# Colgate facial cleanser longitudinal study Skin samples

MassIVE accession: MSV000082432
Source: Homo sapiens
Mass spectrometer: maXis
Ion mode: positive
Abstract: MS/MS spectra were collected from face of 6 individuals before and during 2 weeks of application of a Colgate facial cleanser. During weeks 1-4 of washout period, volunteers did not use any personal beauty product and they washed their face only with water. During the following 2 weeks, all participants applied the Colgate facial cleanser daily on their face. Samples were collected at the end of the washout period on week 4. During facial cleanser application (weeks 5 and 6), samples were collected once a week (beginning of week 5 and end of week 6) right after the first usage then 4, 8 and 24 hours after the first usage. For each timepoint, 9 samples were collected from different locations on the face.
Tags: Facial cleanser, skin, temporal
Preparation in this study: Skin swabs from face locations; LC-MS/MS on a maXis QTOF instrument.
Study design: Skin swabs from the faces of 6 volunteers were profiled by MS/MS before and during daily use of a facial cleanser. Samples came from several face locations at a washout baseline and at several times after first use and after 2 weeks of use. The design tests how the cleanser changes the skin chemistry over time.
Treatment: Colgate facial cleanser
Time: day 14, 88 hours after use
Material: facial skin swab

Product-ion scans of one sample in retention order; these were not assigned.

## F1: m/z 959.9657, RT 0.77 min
#m/z, I
412.8337, 158
446.9515, 214
525.0438, 144
581.9367, 150
598.8750, 110
671.8411, 198
957.9012, 120
957.9627, 297
958.0146, 347
959.9592, 999

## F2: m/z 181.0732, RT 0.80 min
#m/z, I
115.9778, 126
141.9571, 243
157.9691, 179
177.9420, 201
181.0695, 999

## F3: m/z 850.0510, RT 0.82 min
#m/z, I
245.9397, 63
299.9224, 100
321.1743, 41
482.0020, 41
543.9583, 71
563.9717, 49
675.9756, 125
808.0021, 999
809.0052, 192
850.0424, 241

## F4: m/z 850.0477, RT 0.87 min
#m/z, I
319.9352, 55
451.9494, 58
523.9598, 60
543.9670, 68
655.9675, 53
675.9738, 65
807.9993, 999
809.0037, 177
809.9961, 63
850.0483, 449

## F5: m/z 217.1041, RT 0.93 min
#m/z, I
109.1003, 130
139.1138, 112
197.9751, 96
198.0082, 118
199.0615, 102
199.0945, 114
201.1614, 138
203.0832, 47
217.1074, 999

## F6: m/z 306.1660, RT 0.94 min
#m/z, I
147.0721, 452
175.0656, 999
176.0773, 206
201.1216, 239
215.1385, 242
219.1302, 452
288.1531, 257
291.2584, 217
301.8762, 206
306.1623, 999

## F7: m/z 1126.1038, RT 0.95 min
#m/z, I
188.0712, 608
189.0766, 55
205.0970, 999
206.0990, 82
624.5041, 30
922.0085, 244
923.0164, 42

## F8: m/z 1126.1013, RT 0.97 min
#m/z, I
159.0890, 33
188.0717, 635
189.0772, 127
205.0974, 999
206.1033, 141
655.5283, 36
922.0125, 416
922.9969, 86
923.0348, 79
943.9900, 34

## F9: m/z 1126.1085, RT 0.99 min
#m/z, I
146.0623, 38
188.0697, 423
189.0736, 62
203.0601, 36
205.0968, 999
206.1020, 88
922.0100, 199
923.0132, 57

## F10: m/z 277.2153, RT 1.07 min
#m/z, I
137.0600, 756
149.0216, 999
151.0680, 918
166.0891, 567
205.0785, 688
240.1621, 918
243.1607, 945
259.1178, 958
261.2417, 688
275.2013, 661

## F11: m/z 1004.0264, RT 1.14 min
#m/z, I
84.0855, 107
343.9202, 104
377.8853, 72
610.9707, 101
665.3963, 92
689.3975, 56
760.9266, 60
881.9923, 73
943.9877, 999
944.9965, 178

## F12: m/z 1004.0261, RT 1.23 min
#m/z, I
84.0814, 177
294.9214, 116
463.2380, 158
508.9297, 112
677.9719, 121
721.0076, 98
796.9203, 126
829.9938, 144
943.9889, 999
944.9948, 268

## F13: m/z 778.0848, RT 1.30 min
#m/z, I
226.9317, 137
254.9657, 115
265.9504, 126
267.9474, 150
364.1584, 117
449.0801, 157
469.9605, 159
693.9852, 999
694.9877, 164
736.0370, 251

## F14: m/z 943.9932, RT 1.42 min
#m/z, I
282.8358, 64
289.1718, 53
454.9036, 85
495.0034, 75
506.1358, 65
545.9526, 72
682.9104, 49
758.2051, 49
926.8061, 70
943.9885, 999

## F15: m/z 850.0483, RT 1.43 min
#m/z, I
236.9625, 90
248.9137, 79
317.9306, 88
319.9313, 76
451.9576, 81
543.9677, 159
675.9888, 88
808.0050, 999
809.0178, 211
850.0461, 456

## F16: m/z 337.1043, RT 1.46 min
#m/z, I
103.0764, 118
224.0712, 128
251.0759, 82
254.8770, 87
291.0860, 78
297.1685, 87
311.1876, 139
331.2166, 128
335.2265, 87
337.1007, 999

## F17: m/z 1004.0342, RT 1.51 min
#m/z, I
80.0474, 80
83.0155, 83
493.1323, 80
537.8623, 85
592.6853, 89
781.2401, 93
804.5482, 91
943.9141, 93
943.9954, 999
944.9965, 379

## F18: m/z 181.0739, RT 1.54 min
#m/z, I
123.9692, 91
124.0492, 107
141.9472, 106
157.9606, 77
158.9649, 77
181.0746, 999

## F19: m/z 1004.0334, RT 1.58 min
#m/z, I
261.1519, 147
293.1866, 112
311.1875, 117
383.1965, 99
507.2632, 99
730.9947, 117
797.3542, 110
944.0005, 999
944.9992, 125
945.9987, 175

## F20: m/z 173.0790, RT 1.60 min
#m/z, I
109.9574, 999
131.9259, 385
150.0119, 856
156.0162, 728

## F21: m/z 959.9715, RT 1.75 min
#m/z, I
227.9299, 290
244.9312, 145
407.8313, 160
449.1180, 202
766.0437, 252
793.4754, 160
826.9598, 252
845.1565, 278
957.9388, 160
957.9873, 999

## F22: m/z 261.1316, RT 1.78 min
#m/z, I
109.0984, 121
261.1333, 999

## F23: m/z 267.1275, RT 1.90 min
#m/z, I
148.0451, 276
202.1019, 197
239.1396, 241
250.0811, 292
265.1835, 296
265.2450, 241
267.1304, 999

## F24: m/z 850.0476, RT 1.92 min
#m/z, I
236.9497, 50
319.9272, 41
543.9566, 59
545.2596, 42
563.9704, 71
635.9658, 43
675.9914, 160
807.9975, 999
809.0007, 179
850.0497, 495

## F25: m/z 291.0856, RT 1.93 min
#m/z, I
123.0406, 999
139.0386, 999
173.1348, 511
174.0934, 622
188.0713, 555
190.0125, 644
234.0848, 488
247.0738, 566
251.1434, 666
275.2507, 566

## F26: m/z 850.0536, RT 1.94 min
#m/z, I
283.1174, 33
319.9303, 43
431.9570, 49
655.9940, 39
675.9765, 121
695.9999, 42
808.0005, 999
808.9994, 149
810.0052, 61
850.0484, 461

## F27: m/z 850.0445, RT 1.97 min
#m/z, I
248.9236, 78
287.0422, 60
359.9452, 120
451.9502, 54
543.9542, 74
675.9702, 111
675.9996, 110
808.0091, 999
809.0023, 269
850.0339, 343

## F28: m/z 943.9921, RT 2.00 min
#m/z, I
301.0323, 71
330.0709, 61
399.1480, 52
433.4782, 92
464.9599, 51
533.0649, 73
553.1236, 48
677.9764, 71
685.2205, 67
943.9838, 999

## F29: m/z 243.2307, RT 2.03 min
#m/z, I
86.0950, 148
125.0937, 176
151.1038, 213
165.0896, 225
168.1428, 197
183.0961, 219
192.0479, 197
198.1364, 154
241.2169, 173
243.2341, 999

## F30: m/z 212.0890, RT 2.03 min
#m/z, I
85.1029, 219
137.0699, 115
171.1494, 131
212.0921, 999

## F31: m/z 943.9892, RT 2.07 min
#m/z, I
349.1521, 68
393.1837, 63
433.0894, 56
440.0196, 80
568.0864, 68
666.1691, 52
689.0766, 56
693.1807, 51
941.3722, 57
943.9905, 999

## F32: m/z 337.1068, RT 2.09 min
#m/z, I
132.1070, 821
134.0462, 422
137.0989, 511
189.0689, 999
195.0995, 677
244.1273, 522
277.2060, 400
278.1419, 488
319.1376, 721
335.2202, 500

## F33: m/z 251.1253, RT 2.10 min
#m/z, I
111.1195, 162
122.0592, 203
193.1970, 232
209.0854, 235
222.0421, 142
232.0678, 107
232.9999, 93
233.2215, 153
235.2114, 142
251.1276, 999

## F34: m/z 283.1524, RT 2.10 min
#m/z, I
111.0808, 446
135.0813, 553
137.1283, 515
166.0010, 423
177.1110, 477
177.1626, 553
193.0648, 653
241.0968, 699
265.2534, 807
281.1403, 999

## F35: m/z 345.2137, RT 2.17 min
#m/z, I
105.0349, 96
120.0659, 90
163.0722, 246
185.0816, 999
187.1030, 206
214.1197, 176
215.1047, 161
287.1583, 90
326.0196, 124
327.1911, 178

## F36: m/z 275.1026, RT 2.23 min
#m/z, I
140.1038, 158
156.0765, 246
159.0892, 885
169.0827, 271
184.0771, 461
188.0742, 169
202.0875, 999
219.2105, 162
257.0988, 260
275.1052, 798

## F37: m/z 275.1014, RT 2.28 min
#m/z, I
95.0846, 169
117.9969, 180
156.0749, 150
159.0937, 927
160.0956, 136
169.0746, 157
184.0732, 923
194.0648, 150
202.0835, 446
275.1014, 999

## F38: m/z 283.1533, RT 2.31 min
#m/z, I
86.0936, 284
95.0872, 276
111.0764, 244
137.1289, 252
151.0736, 268
195.1716, 252
254.0517, 272
261.2399, 443
265.2575, 455
283.1506, 999

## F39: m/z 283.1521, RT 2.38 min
#m/z, I
109.1025, 225
113.0952, 134
191.1732, 139
201.1231, 99
207.1070, 97
233.0725, 120
243.2386, 104
261.2442, 101
272.1356, 94
283.1506, 999

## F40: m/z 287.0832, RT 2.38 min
#m/z, I
177.0653, 294
204.1083, 153
204.1432, 124
213.1194, 119
216.0734, 107
227.0937, 151
253.1413, 141
262.9792, 113
269.2659, 132
287.0834, 999

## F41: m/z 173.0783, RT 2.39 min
#m/z, I
97.0275, 64
128.1020, 124
132.0939, 134
150.0128, 54
173.0801, 999

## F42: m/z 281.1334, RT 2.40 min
#m/z, I
149.0230, 440
157.1212, 208
183.1125, 193
185.0654, 196
206.1221, 202
219.1280, 181
223.0892, 217
241.2161, 190
265.1387, 268
281.1339, 999

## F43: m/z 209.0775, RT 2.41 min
#m/z, I
99.0456, 433
191.1434, 171
193.1021, 100
193.1361, 105
199.0639, 342
209.0775, 999

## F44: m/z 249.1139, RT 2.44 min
#m/z, I
111.0445, 240
120.0799, 337
175.1209, 240
183.0222, 195
186.1472, 187
192.0177, 247
213.1157, 202
232.0780, 382
241.0411, 195
249.1125, 999

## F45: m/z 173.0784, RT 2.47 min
#m/z, I
88.0104, 167
109.0970, 85
111.0773, 33
132.0998, 224
149.9342, 296
154.1258, 206
173.0818, 999

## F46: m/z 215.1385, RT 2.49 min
#m/z, I
109.1088, 332
151.1079, 139
154.1198, 340
155.1046, 204
172.1329, 841
173.1415, 150
181.0451, 174
196.1314, 150
198.1266, 193
215.1416, 999

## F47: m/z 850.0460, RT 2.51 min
#m/z, I
248.9159, 65
299.9308, 64
451.9758, 50
543.9619, 94
655.9691, 94
675.9891, 146
808.0013, 999
808.9871, 169
809.0319, 157
850.0527, 290

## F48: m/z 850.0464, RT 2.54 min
#m/z, I
248.9136, 57
299.9223, 41
317.9374, 38
319.9340, 60
563.9595, 77
655.9771, 69
675.9910, 106
807.9990, 999
809.0034, 148
850.0447, 352

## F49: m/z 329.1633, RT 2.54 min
#m/z, I
107.0505, 219
149.0608, 219
149.0986, 287
171.1446, 459
199.1430, 837
215.1041, 321
232.1740, 219
269.1377, 999
327.0811, 429
327.2414, 226

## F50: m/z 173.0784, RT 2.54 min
#m/z, I
85.0310, 208
131.0488, 135
150.0121, 98
153.9429, 75
154.1193, 241
173.0811, 999

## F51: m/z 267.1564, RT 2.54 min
#m/z, I
81.0712, 57
104.9985, 57
111.1142, 74
187.0760, 124
189.0948, 99
209.1153, 89
249.1105, 310
250.1164, 58
251.1276, 69
267.1558, 999

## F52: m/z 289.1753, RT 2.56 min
#m/z, I
116.0763, 194
154.1200, 278
174.0816, 326
230.0775, 166
246.1671, 525
248.1849, 186
271.1614, 999
279.0966, 176
287.1651, 199
289.1740, 288

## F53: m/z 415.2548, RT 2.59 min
#m/z, I
133.0605, 153
133.0861, 999
177.1146, 170
211.1437, 168
221.1377, 234
265.1620, 153
269.1647, 183
272.1653, 165
283.1742, 148
415.2517, 994

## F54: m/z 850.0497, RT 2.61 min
#m/z, I
204.1270, 61
288.0031, 40
338.9370, 45
359.9513, 37
675.9858, 50
722.2603, 37
807.9994, 999
808.9959, 149
809.9933, 70
850.0408, 302

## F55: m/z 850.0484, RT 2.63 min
#m/z, I
215.0489, 55
245.9399, 63
543.9609, 116
583.9666, 56
675.9798, 94
676.0040, 91
808.0005, 999
809.0021, 295
810.0018, 54
850.0514, 526

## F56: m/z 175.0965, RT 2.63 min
#m/z, I
95.0842, 130
112.0886, 188
147.0426, 101
157.0832, 646
175.0943, 999

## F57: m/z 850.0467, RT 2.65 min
#m/z, I
236.9630, 49
359.9485, 59
543.9570, 60
563.9674, 88
583.9742, 59
655.9731, 53
675.9651, 134
808.0039, 999
809.0020, 154
850.0474, 284

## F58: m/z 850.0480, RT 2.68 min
#m/z, I
253.0447, 59
288.0050, 56
543.9573, 103
563.9658, 97
675.9805, 108
676.9818, 68
808.0071, 999
809.0043, 279
810.0280, 99
850.0480, 478

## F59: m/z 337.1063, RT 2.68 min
#m/z, I
175.0953, 202
187.0726, 221
249.1096, 242
278.2151, 165
282.1783, 218
303.2178, 257
326.9107, 215
329.1078, 230
335.1883, 159
337.1029, 999

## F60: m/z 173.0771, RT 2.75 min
#m/z, I
127.0368, 156
145.1072, 169
146.0019, 164
173.0788, 999

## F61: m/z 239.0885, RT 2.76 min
#m/z, I
120.0795, 164
162.0062, 201
163.0798, 135
166.0886, 211
168.1035, 171
192.1010, 739
193.1084, 154
218.0959, 181
223.1503, 130
239.0899, 999

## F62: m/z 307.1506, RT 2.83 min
#m/z, I
85.0975, 54
86.0964, 76
174.0054, 68
176.0475, 53
192.1377, 81
195.0277, 130
218.0816, 59
303.1869, 79
305.1657, 173
307.1510, 999

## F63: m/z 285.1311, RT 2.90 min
#m/z, I
97.0682, 103
97.1009, 80
104.0798, 98
155.1481, 98
159.1092, 92
235.2074, 80
243.2321, 150
251.2114, 89
283.1219, 77
285.1326, 999

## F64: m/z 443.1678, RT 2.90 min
#m/z, I
116.0681, 122
250.1228, 179
271.1180, 146
281.1569, 112
313.1171, 169
349.2054, 166
388.1559, 169
421.2459, 148
427.2370, 150
443.1626, 999

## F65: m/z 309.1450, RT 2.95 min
#m/z, I
99.0402, 68
99.0801, 64
123.0819, 77
195.1023, 55
202.9914, 71
285.1595, 61
291.1287, 75
293.1410, 73
307.1481, 159
309.1410, 999

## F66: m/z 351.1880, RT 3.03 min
#m/z, I
120.0801, 199
127.0779, 205
159.0907, 763
187.0666, 217
292.1575, 241
305.1410, 317
335.1391, 456
349.1582, 257
349.2209, 241
351.1864, 999

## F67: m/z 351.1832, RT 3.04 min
#m/z, I
93.0658, 794
136.0764, 999
160.0939, 917
193.0853, 972
209.1468, 807
236.0779, 794
326.1128, 725
328.1740, 725
335.1305, 807
349.1587, 958

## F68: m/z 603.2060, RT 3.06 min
#m/z, I
86.0983, 35
181.0463, 51
248.9108, 38
261.1017, 36
287.0745, 39
316.1726, 38
325.2885, 40
331.1264, 54
441.1521, 146
603.2014, 999

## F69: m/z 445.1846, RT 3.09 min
#m/z, I
187.1040, 126
189.1084, 146
286.1786, 130
300.0559, 130
303.1263, 155
312.2387, 106
333.0984, 132
398.1985, 106
442.2296, 112
445.1875, 999

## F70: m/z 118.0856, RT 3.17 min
#m/z, I
91.0559, 190
94.0338, 144
98.9489, 187
118.0838, 999

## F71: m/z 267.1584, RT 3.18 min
#m/z, I
103.9770, 177
129.0931, 135
209.1145, 657
227.2294, 145
248.1308, 172
249.1553, 167
250.1589, 245
251.1809, 140
265.1393, 142
267.1550, 999

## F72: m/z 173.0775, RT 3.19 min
#m/z, I
99.0473, 178
110.8958, 56
131.9280, 208
173.0799, 999

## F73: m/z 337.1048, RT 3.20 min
#m/z, I
173.0813, 260
175.0850, 392
192.1017, 269
214.0296, 264
235.1479, 372
246.1812, 264
277.1488, 313
292.0505, 289
331.2069, 284
335.1788, 999

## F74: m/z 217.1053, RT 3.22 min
#m/z, I
201.1120, 119
202.1070, 94
211.0116, 168
217.1069, 999

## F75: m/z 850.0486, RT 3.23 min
#m/z, I
210.9255, 59
230.9325, 62
267.9940, 67
523.9628, 61
675.9810, 195
676.7141, 64
695.9944, 67
808.0021, 999
808.9961, 176
850.0469, 541

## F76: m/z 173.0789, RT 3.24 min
#m/z, I
109.1004, 303
126.0174, 221
137.0911, 123
147.0461, 143
169.9404, 47
173.0791, 999

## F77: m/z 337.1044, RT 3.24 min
#m/z, I
141.0910, 108
147.1156, 83
173.0791, 98
217.1356, 117
254.1572, 108
311.1892, 86
319.1324, 95
335.1847, 332
335.2228, 92
337.1030, 999

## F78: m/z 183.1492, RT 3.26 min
#m/z, I
97.0293, 175
156.1369, 794
158.9731, 96
159.9574, 157
160.9762, 331
165.1004, 43
183.1472, 999

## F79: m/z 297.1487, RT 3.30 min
#m/z, I
94.0714, 214
224.0774, 216
237.0862, 375
238.0946, 283
239.2368, 266
257.2467, 369
279.1408, 602
279.1975, 203
280.1651, 200
297.1451, 999

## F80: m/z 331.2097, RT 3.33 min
#m/z, I
143.1064, 91
149.0593, 183
166.0791, 69
181.0452, 106
224.1196, 72
263.0738, 72
266.1999, 70
289.0455, 73
329.1075, 87
331.2111, 999

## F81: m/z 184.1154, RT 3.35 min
#m/z, I
93.0712, 314
95.0838, 244
113.0251, 300
113.9630, 296
131.9749, 266
155.0669, 318
161.0937, 348
170.0590, 318
179.1114, 255
184.1142, 999

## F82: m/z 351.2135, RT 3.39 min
#m/z, I
121.0434, 58
150.0623, 61
179.0979, 58
257.0338, 55
283.1151, 57
311.2162, 61
327.1571, 101
332.1798, 57
349.1957, 93
351.2128, 999

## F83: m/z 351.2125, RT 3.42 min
#m/z, I
95.0842, 45
101.0653, 44
205.1220, 70
235.0904, 111
293.1378, 80
328.1698, 51
333.0915, 41
333.2038, 138
349.1956, 49
351.2175, 999

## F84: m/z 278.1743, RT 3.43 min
#m/z, I
79.0537, 258
81.0621, 351
153.0911, 245
167.0894, 224
168.0927, 190
215.1593, 172
232.1683, 999
233.1718, 241
276.1990, 186
278.1778, 927

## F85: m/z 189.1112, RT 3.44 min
#m/z, I
111.0820, 267
125.0619, 308
125.1367, 238
137.0125, 260
171.1062, 430
172.1046, 164
173.1262, 202
174.1204, 280
184.9184, 183
189.1144, 999

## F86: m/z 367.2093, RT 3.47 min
#m/z, I
137.0869, 163
204.1728, 154
206.0865, 158
307.1503, 160
309.1679, 147
309.2167, 149
365.1417, 475
365.1921, 167
365.2279, 353
367.2053, 999

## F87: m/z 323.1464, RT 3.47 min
#m/z, I
107.0819, 178
137.1319, 192
159.0761, 167
163.1496, 134
177.1243, 164
203.0262, 140
273.0275, 189
305.1721, 159
321.1771, 134
323.1483, 999

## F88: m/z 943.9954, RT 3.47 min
#m/z, I
119.0502, 136
168.0739, 145
193.0828, 160
217.0892, 136
341.1028, 136
344.1575, 129
572.1352, 123
617.2029, 166
652.1785, 127
943.9871, 999

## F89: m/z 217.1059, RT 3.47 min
#m/z, I
159.0304, 39
175.7973, 25
183.0983, 125
193.0096, 74
217.1022, 999

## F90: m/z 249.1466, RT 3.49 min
#m/z, I
109.1045, 77
157.1216, 106
218.9996, 97
229.0685, 91
235.0418, 110
249.1441, 999

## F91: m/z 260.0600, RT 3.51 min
#m/z, I
92.0263, 74
94.0253, 111
121.1024, 31
169.0415, 999
171.0389, 155
258.2476, 31
260.0598, 186

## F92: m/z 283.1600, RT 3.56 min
#m/z, I
123.1275, 113
203.1424, 86
217.2071, 76
223.1037, 86
223.1291, 999
224.1322, 98
235.2089, 108
243.2302, 169
265.2015, 83
283.1602, 236

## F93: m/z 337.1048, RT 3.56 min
#m/z, I
185.0798, 80
196.0549, 93
222.0751, 100
265.0978, 87
293.1172, 61
301.1932, 68
319.1815, 75
319.2879, 63
335.1798, 127
337.1082, 999

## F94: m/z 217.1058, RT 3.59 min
#m/z, I
139.1164, 103
182.0977, 105
217.1030, 999

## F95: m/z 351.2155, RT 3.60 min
#m/z, I
148.9838, 100
171.0797, 106
181.0544, 145
183.1022, 138
291.2254, 110
303.2002, 122
327.1615, 111
349.1715, 257
349.1969, 307
351.2117, 999

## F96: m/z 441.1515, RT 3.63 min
#m/z, I
105.0354, 181
167.1475, 157
229.0460, 213
251.1588, 167
339.1220, 191
357.2265, 146
421.2556, 260
425.2286, 223
439.2711, 159
441.1521, 999

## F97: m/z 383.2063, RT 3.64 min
#m/z, I
123.0395, 256
173.0661, 341
175.1042, 235
233.0479, 406
240.9965, 359
324.2136, 299
355.1228, 248
381.1912, 427
381.2439, 248
383.2045, 999

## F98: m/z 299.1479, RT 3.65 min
#m/z, I
107.0527, 243
140.1134, 302
198.1438, 362
207.1401, 257
219.1674, 316
240.2440, 266
243.0259, 247
248.2384, 266
257.2554, 591
299.1452, 999

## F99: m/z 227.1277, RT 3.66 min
#m/z, I
95.0889, 118
126.0594, 109
129.0521, 146
133.1043, 133
135.1156, 304
136.1203, 144
140.0752, 139
164.1121, 111
185.0977, 150
227.1301, 999

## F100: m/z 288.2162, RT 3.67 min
#m/z, I
96.0524, 105
127.1072, 63
159.1149, 68
201.8564, 91
227.1225, 154
246.9655, 96
253.1809, 69
255.1687, 87
265.0775, 74
288.2134, 999

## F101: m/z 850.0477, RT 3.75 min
#m/z, I
227.9268, 112
232.9232, 66
279.1002, 46
543.9511, 82
583.9608, 45
675.9917, 167
695.9908, 52
807.9930, 999
808.9935, 189
850.0483, 302

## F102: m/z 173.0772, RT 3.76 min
#m/z, I
99.0426, 191
109.0980, 141
111.0841, 247
155.1069, 999
173.0805, 485

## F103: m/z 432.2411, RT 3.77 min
#m/z, I
167.0948, 147
173.1149, 134
227.1288, 111
229.1008, 119
233.1129, 121
295.2018, 140
303.0090, 116
369.2245, 108
414.2303, 158
432.2427, 999

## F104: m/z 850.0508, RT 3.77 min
#m/z, I
248.9152, 182
299.9211, 75
431.9525, 81
563.9743, 88
635.9598, 68
655.9565, 66
675.9756, 231
808.0005, 999
809.0033, 203
850.0476, 455

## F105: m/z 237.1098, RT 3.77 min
#m/z, I
137.0808, 247
177.0596, 124
208.0549, 137
237.1092, 999

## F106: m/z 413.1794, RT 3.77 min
#m/z, I
181.0838, 145
185.0925, 222
312.1838, 198
342.1762, 177
376.2095, 163
397.2298, 150
410.2296, 177
411.2089, 230
411.2760, 201
413.1811, 999

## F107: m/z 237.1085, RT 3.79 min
#m/z, I
111.0797, 66
137.0649, 234
191.1011, 114
192.1769, 228
209.1530, 138
213.0731, 144
233.0979, 69
234.0112, 87
235.2590, 90
237.1052, 999

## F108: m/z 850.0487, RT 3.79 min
#m/z, I
245.9413, 78
246.9180, 91
411.9431, 110
431.9471, 100
523.9549, 72
563.1674, 72
675.9778, 219
808.0012, 999
809.0004, 298
850.0532, 758

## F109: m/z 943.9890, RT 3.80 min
#m/z, I
209.0836, 122
217.0879, 140
287.1979, 120
351.0760, 111
497.1741, 126
553.0914, 128
582.0809, 124
619.3073, 134
778.4313, 122
943.9883, 999

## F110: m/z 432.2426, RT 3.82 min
#m/z, I
243.1181, 444
258.1130, 303
260.1992, 210
263.1465, 215
279.1278, 274
281.1393, 186
393.2910, 242
397.2259, 234
416.2328, 207
432.2448, 999

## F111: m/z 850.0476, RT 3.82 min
#m/z, I
299.9218, 83
319.9365, 104
351.1810, 78
431.9430, 92
563.9758, 65
583.9758, 76
675.9792, 73
807.9966, 999
809.0026, 137
850.0421, 371

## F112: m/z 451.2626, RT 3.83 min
#m/z, I
167.0703, 323
183.1355, 415
233.1481, 502
251.0899, 287
266.1481, 302
283.0775, 277
351.1749, 420
431.2457, 599
433.2101, 415
449.2423, 999

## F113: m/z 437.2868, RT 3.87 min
#m/z, I
151.0731, 110
229.1954, 179
237.1110, 108
249.0715, 129
265.1412, 142
297.1042, 138
419.2817, 134
435.2080, 129
435.2641, 253
437.2843, 999

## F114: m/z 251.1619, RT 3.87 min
#m/z, I
93.0692, 52
117.0907, 98
165.1300, 53
173.1257, 67
227.0689, 108
233.1502, 21
251.1607, 999

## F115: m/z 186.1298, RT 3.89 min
#m/z, I
75.0239, 181
111.0818, 624
139.9952, 237
141.0780, 158
157.1157, 187
163.1154, 999
164.1192, 220
171.1026, 200
181.1248, 296
186.1279, 266

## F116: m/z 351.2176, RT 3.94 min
#m/z, I
123.0840, 130
153.0327, 128
195.1271, 120
301.1685, 167
307.2485, 108
325.1737, 108
333.2028, 163
335.2228, 120
349.1999, 514
351.2124, 999

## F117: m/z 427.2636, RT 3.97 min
#m/z, I
165.0914, 63
167.0725, 60
177.1270, 59
181.0436, 76
270.1883, 73
293.1748, 60
309.1578, 60
385.2055, 97
425.2533, 123
427.2674, 999

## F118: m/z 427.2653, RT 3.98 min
#m/z, I
114.0892, 94
125.0568, 151
143.1033, 88
178.0915, 110
181.0824, 85
189.1262, 118
263.1652, 98
346.2001, 89
375.2574, 98
427.2643, 999
